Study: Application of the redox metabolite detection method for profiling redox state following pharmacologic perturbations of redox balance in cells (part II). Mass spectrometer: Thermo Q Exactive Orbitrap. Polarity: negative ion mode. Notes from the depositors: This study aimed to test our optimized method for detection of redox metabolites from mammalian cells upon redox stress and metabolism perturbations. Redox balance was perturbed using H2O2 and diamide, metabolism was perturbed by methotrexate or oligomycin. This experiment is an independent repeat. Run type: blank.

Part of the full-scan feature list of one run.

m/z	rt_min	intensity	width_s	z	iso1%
337.050	1.18	2.9e4	35	-	-
192.912	1.18	2.9e4	9	-	-
156.067	1.18	2.5e4	9	-	-
394.966	1.18	2.4e4	17	-	-
193.062	1.18	2.3e4	11	-	-
403.265	1.18	2.3e4	17	-	-
259.120	1.18	2.1e4	9	-	-
219.089	1.18	2.0e4	11	-	-
238.073	1.18	1.9e4	9	-	-
224.916	1.18	1.8e4	4	-	-
239.068	1.18	1.8e4	7	-	-
314.126	1.18	1.7e4	4	-	-
505.208	1.18	1.6e4	11	-	-
466.988	1.18	1.5e4	9	-	-
347.034	1.18	1.5e4	15	-	-
267.161	1.18	1.5e4	9	-	-
154.943	1.22	3.7e4	39	-	-
220.073	1.22	3.4e4	11	-	-
155.071	1.22	3.2e4	20	-	-
173.118	1.22	3.0e4	17	-	-
239.129	1.22	2.9e4	11	-	-
194.057	1.22	2.7e4	20	-	-
91.040	1.22	2.6e4	9	-	-
233.104	1.22	2.6e4	7	-	-
309.102	1.22	2.5e4	7	-	-
315.254	1.22	2.4e4	20	-	-
316.141	1.22	2.1e4	20	-	-
252.091	1.22	1.9e4	7	-	-
351.161	1.22	1.9e4	7	-	-
249.171	1.22	1.8e4	13	-	-
251.165	1.22	1.8e4	7	-	-
221.182	1.22	1.8e4	9	-	-
335.017	1.22	1.7e4	7	-	-
298.131	1.22	1.6e4	9	-	-
243.089	1.24	1.8e4	9	-	-
409.167	1.24	1.6e4	7	-	-
181.062	1.25	3.5e4	13	-	-
284.867	1.25	3.1e4	4	-	-
328.925	1.25	2.9e4	15	-	-
240.053	1.25	2.8e4	9	-	-
